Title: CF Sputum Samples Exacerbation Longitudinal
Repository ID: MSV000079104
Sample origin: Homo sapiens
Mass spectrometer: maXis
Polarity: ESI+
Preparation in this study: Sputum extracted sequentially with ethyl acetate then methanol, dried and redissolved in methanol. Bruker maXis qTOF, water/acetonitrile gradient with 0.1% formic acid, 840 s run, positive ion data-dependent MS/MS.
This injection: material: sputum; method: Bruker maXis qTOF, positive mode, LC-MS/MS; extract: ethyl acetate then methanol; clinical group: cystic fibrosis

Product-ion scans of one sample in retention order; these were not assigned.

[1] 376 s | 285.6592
104.1075	33
112.9916	61
124.9995	33
136.9333	44
184.0739	100
185.0766	26
192.9591	28
208.0055	21
210.9723	37
214.9946	20
224.1029	21
226.0224	20
228.9822	26
240.0986	19

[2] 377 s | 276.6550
99.9864	43
118.9213	18
121.9936	17
125.0014	18
152.9588	18
162.9393	18
170.9590	24
180.9515	36
184.0751	100
188.9624	17
192.9483	17
227.1059	18
239.9513	25
258.8946	17

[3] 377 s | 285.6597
104.1076	27
112.9907	40
131.0062	32
136.9316	23
140.9237	24
140.9458	20
149.0362	20
162.9466	37
184.0748	100
192.9596	25
210.9687	48
232.9707	22
240.0444	21
240.1023	24

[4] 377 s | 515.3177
104.1074	60
146.9814	5
256.9162	4
289.9216	4
417.7062	4
445.8021	5
457.8116	4
459.2507	100
460.2595	9
478.3331	8
485.7589	4
485.7911	4
486.2881	5
515.3190	18

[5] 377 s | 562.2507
104.1068	8
248.0490	6
302.0659	5
339.2969	5
351.1554	5
357.1140	4
457.2095	25
458.2116	10
467.2213	5
475.2166	100
476.2190	18
477.2224	7
500.3426	5
532.2431	5

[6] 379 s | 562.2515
125.0014	6
184.0736	19
228.9813	6
248.0462	6
286.0410	6
313.2218	6
343.0893	6
457.2094	49
458.2025	8
475.2167	100
476.2189	25
493.2254	8
511.3357	6
518.2511	9

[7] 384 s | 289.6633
104.1062	43
112.9911	58
113.9937	38
118.9196	34
158.0363	37
159.0587	31
167.0440	46
181.0299	35
184.0757	100
185.0813	30
188.9201	25
192.9583	41
220.9104	28
240.0968	39

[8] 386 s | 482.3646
44.9561	5
104.1075	100
105.1116	7
124.9996	8
166.0635	8
181.0268	12
184.0740	43
185.0727	6
240.1005	9
313.2736	5
324.7630	5
339.2931	9
480.3510	17
482.3669	10

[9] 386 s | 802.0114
104.1087	70
177.0954	23
221.1826	22
501.9777	21
522.3516	24
529.2849	28
544.3408	100
545.3459	42
546.3242	24
628.3132	33
735.4617	32
739.2555	25
758.2741	29
798.6202	21

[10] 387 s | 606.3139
104.1073	100
180.9599	22
254.9952	30
314.0692	31
445.2015	21
457.2087	25
458.2032	19
475.2198	26
475.2308	21
501.2232	22
504.2780	59
560.3038	28
561.3317	18
606.3136	70

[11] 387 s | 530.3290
104.1082	53
104.1259	41
136.0795	38
184.0751	35
195.0047	77
203.1809	38
300.8875	34
327.2892	35
361.8760	34
389.3014	84
405.1761	35
426.0246	38
449.2502	35
473.2644	100

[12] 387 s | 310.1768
121.0984	50
135.9310	52
183.1774	57
184.0757	100
198.9732	98
212.9232	52
224.1006	60
240.0991	81
255.0026	51
274.0190	79
276.9158	51
282.1076	64
290.1622	67
292.9215	59

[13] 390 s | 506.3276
95.0869	55
157.1269	59
174.0234	55
184.0770	93
185.9948	60
298.7338	61
334.3177	65
361.1457	55
365.3027	100
366.3077	55
366.8640	60
370.8813	69
448.8749	65
460.2079	61

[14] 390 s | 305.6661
91.0568	20
104.1068	31
105.0704	19
112.9922	47
124.9992	20
134.9975	20
136.9296	27
167.0506	19
184.0742	100
244.9203	30
246.0692	19
262.9258	19
291.9992	19
296.0533	27

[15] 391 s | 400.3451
104.1066	37
257.2545	41
270.9473	39
283.2800	47
303.8325	37
313.2023	56
321.2160	90
329.8758	39
333.2860	39
339.2259	82
341.2715	37
342.2817	41
357.2237	37
400.3428	100

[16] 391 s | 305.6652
104.1087	86
106.0724	65
150.0440	75
165.0273	62
167.0429	73
174.9093	63
184.0762	90
192.9517	65
222.9086	62
222.9323	64
233.9012	86
240.1054	78
244.0255	67
244.9257	100

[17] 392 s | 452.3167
155.0086	28
163.0162	29
266.0817	30
280.3054	100
281.3088	50
298.3021	39
320.7406	28
347.1132	28
352.7908	29
352.8618	28
356.2007	34
375.7495	38
403.2115	28
405.2482	28

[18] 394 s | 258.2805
108.9967	35
118.9203	34
177.0716	35
185.0190	34
200.9283	60
200.9545	34
207.9633	40
216.9305	64
218.9380	98
230.9309	34
234.9492	82
236.9028	35
236.9511	100
254.9580	39

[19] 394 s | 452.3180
127.0793	22
135.0808	22
142.0286	25
165.0349	24
184.0700	22
249.8895	31
280.3029	100
286.1925	23
291.8937	22
298.3102	22
369.1663	23
373.8615	23
378.2822	22
382.8425	25

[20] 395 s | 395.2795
136.9189	26
226.9230	29
230.9399	27
273.0184	28
276.8860	23
280.8709	26
299.1846	36
310.9015	26
337.2106	24
345.1434	25
359.8895	29
365.0138	28
378.9118	24
395.2787	100

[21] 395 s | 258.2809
148.9828	34
185.0488	36
186.9215	40
191.1078	41
196.9332	33
197.0437	32
200.9249	100
209.9541	32
218.9398	87
227.0999	39
234.9464	80
253.9518	63
254.9615	32
255.9697	36

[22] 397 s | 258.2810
101.9505	33
118.9160	36
130.0671	35
152.9244	32
198.9186	65
200.9297	39
201.9261	36
218.9402	74
224.9456	35
231.9542	45
234.9498	75
236.9472	100
252.9498	69
255.9569	33

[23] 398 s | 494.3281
142.0641	47
217.0696	47
257.1300	43
287.0955	45
290.9357	43
300.9669	45
319.8573	47
323.2226	43
334.0058	45
353.3070	100
354.3041	69
405.8734	48
419.1782	52
478.3359	48

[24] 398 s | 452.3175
111.1201	26
187.0086	18
261.9167	20
277.0947	17
280.3006	100
281.2989	31
298.3150	48
327.1920	20
331.3342	19
352.8893	19
360.7941	20
391.1592	20
401.1748	37
414.8759	17

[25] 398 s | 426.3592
109.1048	85
167.0738	64
219.1715	66
265.2642	91
266.2570	84
277.9169	90
297.0781	63
309.2806	100
316.7752	63
323.8634	59
341.9489	73
348.1299	63
354.8760	66
357.8665	77

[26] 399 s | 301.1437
112.9739	45
118.9190	69
136.9335	100
154.9445	80
180.9583	46
212.2413	42
218.0945	43
221.9321	43
229.9339	52
239.9420	45
254.9518	48
277.9103	48
289.9095	45
294.9141	49

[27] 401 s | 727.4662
104.1077	9
107.9686	9
136.9469	9
225.0023	9
229.1530	10
265.0924	11
282.1030	9
309.3279	14
489.7684	9
571.7372	10
584.2587	10
627.7173	10
664.2445	11
727.4636	100

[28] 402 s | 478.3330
125.0003	16
163.0169	28
164.0175	9
181.0266	15
239.1288	13
296.9272	9
317.0161	9
352.8581	9
368.3790	12
385.8467	11
419.2570	29
420.2626	8
454.8357	10
478.3315	100

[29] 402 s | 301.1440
101.9462	45
113.0268	50
114.9348	48
118.9196	54
131.0040	52
136.1260	46
154.9435	90
190.9125	47
194.9092	100
236.9518	46
237.9362	56
251.9134	65
260.9192	61
261.8813	54

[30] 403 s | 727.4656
184.0767	22
263.2357	19
297.8676	17
463.4198	20
495.3647	18
506.2336	18
564.8248	19
572.7847	18
583.7104	18
616.7708	18
625.7095	17
636.2326	26
687.6990	20
727.4636	100
